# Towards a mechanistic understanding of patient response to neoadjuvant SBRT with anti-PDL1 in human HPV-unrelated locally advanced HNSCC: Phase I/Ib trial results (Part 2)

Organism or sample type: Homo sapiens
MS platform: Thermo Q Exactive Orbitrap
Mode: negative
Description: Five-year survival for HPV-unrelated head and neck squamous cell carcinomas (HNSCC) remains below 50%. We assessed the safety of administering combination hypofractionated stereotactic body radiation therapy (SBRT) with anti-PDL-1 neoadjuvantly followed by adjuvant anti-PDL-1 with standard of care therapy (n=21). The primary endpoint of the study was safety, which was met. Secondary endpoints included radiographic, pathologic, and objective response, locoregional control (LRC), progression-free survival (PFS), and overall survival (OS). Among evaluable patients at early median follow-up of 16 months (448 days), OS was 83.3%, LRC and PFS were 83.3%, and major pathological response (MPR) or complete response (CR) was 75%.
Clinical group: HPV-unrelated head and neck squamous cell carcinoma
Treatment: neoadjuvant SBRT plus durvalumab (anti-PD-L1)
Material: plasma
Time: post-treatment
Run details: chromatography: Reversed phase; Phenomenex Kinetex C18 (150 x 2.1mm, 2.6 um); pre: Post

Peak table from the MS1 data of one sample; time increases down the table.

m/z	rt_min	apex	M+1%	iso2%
211.921	3.78	4.7e4	-	-
290.776	3.78	4.6e4	-	-
202.073	3.78	4.4e4	-	-
145.923	3.78	4.4e4	-	-
198.839	3.78	3.6e4	-	-
174.886	3.78	3.4e4	-	-
288.998	3.78	3.0e4	-	-
500.278	3.78	2.8e4	-	-
199.097	3.78	2.7e4	-	-
89.940	3.78	2.6e4	-	-
227.201	3.78	2.4e4	-	-
221.081	3.78	2.2e4	-	-
602.346	3.78	2.1e4	-	-
151.039	3.78	2.0e4	-	-
341.999	3.78	2.0e4	-	-
122.071	3.78	1.6e4	-	-
125.899	3.79	1.4e5	-	-
253.809	3.79	1.1e5	-	-
277.874	3.79	9.6e4	-	-
243.160	3.79	9.4e4	-	-
241.144	3.79	8.6e4	-	-
174.953	3.79	8.0e4	-	-
137.891	3.79	6.3e4	-	-
240.160	3.79	6.3e4	-	-
73.028	3.79	5.9e4	-	-
131.070	3.79	5.6e4	-	-
215.128	3.79	4.5e4	-	-
229.144	3.79	4.2e4	-	-
201.892	3.79	3.9e4	-	-
227.128	3.79	2.6e4	-	-
259.155	3.79	2.3e4	-	-
88.039	3.79	2.1e4	-	-
164.926	3.79	2.1e4	-	-
256.846	3.79	2.0e4	-	-
98.974	3.79	2.0e4	-	-
257.139	3.79	1.7e4	-	-
82.040	3.79	2.0e5	-	-
242.176	3.79	1.4e5	-	-
108.055	3.79	8.4e4	-	-
171.102	3.79	8.4e4	-	-
180.940	3.79	7.1e4	-	-
290.903	3.79	5.7e4	-	-
292.900	3.79	3.8e4	-	-
316.890	3.79	3.5e4	-	-
269.176	3.79	2.9e4	-	-
257.176	3.79	2.9e4	-	-
354.993	3.79	2.5e4	-	-
215.092	3.79	2.1e4	-	-
239.911	3.79	1.9e4	-	-
180.077	3.79	1.9e4	-	-
340.000	3.79	1.7e4	-	-
287.186	3.79	1.7e4	-	-
255.233	3.80	2.0e5	-	-
171.067	3.80	1.2e5	-	-
146.071	3.80	1.0e5	-	-
144.055	3.80	9.4e4	-	-
134.071	3.80	9.1e4	-	-
148.062	3.80	6.7e4	-	-
198.078	3.80	6.6e4	-	-
162.077	3.80	6.2e4	-	-
177.077	3.80	5.9e4	-	-
225.089	3.80	5.3e4	-	-
174.078	3.80	5.0e4	-	-
149.082	3.80	4.1e4	-	-
183.067	3.80	4.0e4	-	-
124.965	3.80	3.6e4	-	-
352.997	3.80	3.2e4	-	-
540.331	3.80	3.2e4	-	-
130.086	3.80	3.1e4	-	-
210.078	3.80	2.5e4	-	-
191.093	3.80	2.5e4	-	-
175.098	3.80	2.4e4	-	-
246.939	3.80	2.3e4	-	-
164.082	3.80	2.2e4	-	-
160.976	3.80	2.2e4	-	-
351.997	3.80	2.1e4	-	-
199.133	3.80	2.1e4	-	-
359.171	3.80	2.1e4	-	-
245.139	3.80	1.9e4	-	-
150.030	3.80	1.9e4	-	-
347.003	3.81	2.0e5	-	-
283.191	3.81	1.1e5	-	-
282.207	3.81	1.1e5	-	-
159.102	3.81	9.7e4	-	-
348.997	3.81	6.5e4	-	-
112.936	3.81	5.9e4	-	-
231.123	3.81	5.8e4	-	-
172.997	3.81	4.7e4	-	-
293.176	3.81	4.2e4	-	-
281.249	3.81	4.1e4	-	-
98.954	3.81	3.8e4	-	-
306.960	3.81	3.7e4	-	-
185.117	3.81	3.3e4	-	-
285.207	3.81	2.9e4	-	-
93.044	3.81	2.5e4	-	-
292.944	3.81	2.3e4	-	-
131.016	3.81	2.1e4	-	-
229.180	3.81	2.0e4	-	-
964.481	3.81	1.7e4	-	-
221.067	3.81	1.5e4	-	-
173.117	3.81	8.9e4	-	-
161.889	3.81	4.7e4	-	-
156.996	3.81	3.3e4	-	-
145.031	3.81	3.1e4	-	-
203.128	3.81	2.5e4	-	-
177.948	3.81	2.0e4	-	-
199.169	3.81	1.6e4	-	-
236.916	3.82	1.4e5	-	-
76.969	3.82	9.9e4	-	-
164.888	3.82	6.7e4	-	-
162.887	3.82	4.7e4	-	-
198.904	3.82	4.5e4	-	-
285.989	3.82	4.1e4	-	-
346.056	3.82	3.1e4	-	-
206.905	3.82	3.0e4	-	-
243.196	3.82	2.7e4	-	-
581.329	3.82	2.1e4	-	-
152.082	3.82	1.6e4	-	-
176.948	3.82	2.0e5	-	-
568.362	3.82	1.3e5	33	-
201.904	3.82	4.6e4	-	-
202.902	3.82	4.5e4	-	-
582.378	3.82	4.2e4	-	-
526.315	3.82	3.5e4	-	-
203.904	3.82	3.0e4	-	-
166.890	3.82	2.8e4	-	-
259.191	3.82	1.9e4	-	-
307.958	3.82	1.8e4	-	-
293.943	3.82	1.8e4	-	-
301.238	3.82	1.2e4	-	-
187.133	3.83	7.4e4	-	-
204.903	3.83	6.5e4	-	-
144.976	3.83	4.0e4	-	-
217.144	3.83	3.2e4	-	-
376.226	3.83	3.0e4	-	-
163.889	3.83	2.7e4	-	-
200.903	3.83	2.7e4	-	-
271.228	3.83	2.7e4	-	-
287.223	3.83	2.3e4	-	-
93.000	3.83	1.8e4	-	-
201.957	3.83	1.7e4	-	-
294.941	3.83	1.4e4	-	-
178.944	3.84	1.1e5	-	-
238.911	3.84	1.1e5	-	-
580.326	3.84	6.4e4	-	-
299.099	3.84	5.3e4	-	-
346.993	3.84	5.2e4	-	-
231.160	3.84	4.8e4	-	-
171.138	3.84	4.4e4	-	-
201.149	3.84	3.8e4	-	-
584.357	3.84	3.1e4	-	-
356.847	3.84	2.5e4	-	-
256.820	3.84	2.3e4	-	-
158.992	3.84	2.0e4	-	-
401.290	3.84	1.9e4	-	-
275.879	3.84	1.5e4	-	-
285.942	3.84	1.3e4	-	-
183.102	3.84	1.2e4	-	-
161.008	3.84	1.2e4	-	-
433.235	3.84	1.1e4	-	-
238.870	3.84	1.5e5	-	-
215.009	3.84	1.2e5	-	-
278.871	3.84	7.2e4	-	-
190.888	3.84	3.6e4	-	-
262.819	3.84	2.7e4	-	-
299.044	3.84	2.5e4	-	-
260.818	3.84	2.2e4	-	-
259.819	3.84	1.8e4	-	-
190.842	3.84	1.6e4	-	-
248.939	3.84	1.6e4	-	-
237.871	3.85	1.4e5	-	-
234.872	3.85	1.3e5	-	-
199.896	3.85	9.5e4	-	-
378.241	3.85	8.8e4	21	-
242.872	3.85	8.4e4	-	-
236.870	3.85	8.3e4	-	-
245.175	3.85	2.6e4	-	-
273.207	3.85	1.7e4	-	-
104.006	3.85	1.5e4	-	-
171.946	3.85	1.4e4	-	-
99.970	3.85	1.4e4	-	-
179.944	3.85	1.3e4	-	-
279.870	3.85	1.3e4	-	-
239.871	3.86	8.6e4	-	-
133.013	3.86	3.7e4	-	-
217.071	3.86	1.1e4	-	-
111.007	3.86	1.8e5	6	-
299.958	3.86	2.3e4	-	-
138.018	3.86	2.1e4	-	-
250.942	3.86	1.5e4	-	-
241.870	3.86	1.2e4	-	-
129.018	3.87	5.9e4	-	-
143.914	3.87	4.7e4	-	-
147.029	3.87	4.5e4	-	-
310.854	3.87	2.0e4	-	-
118.997	3.87	1.7e4	-	-
161.099	3.87	1.6e4	-	-
171.910	3.88	3.3e4	-	-
201.892	3.88	2.4e4	-	-
590.346	3.88	2.3e4	-	-
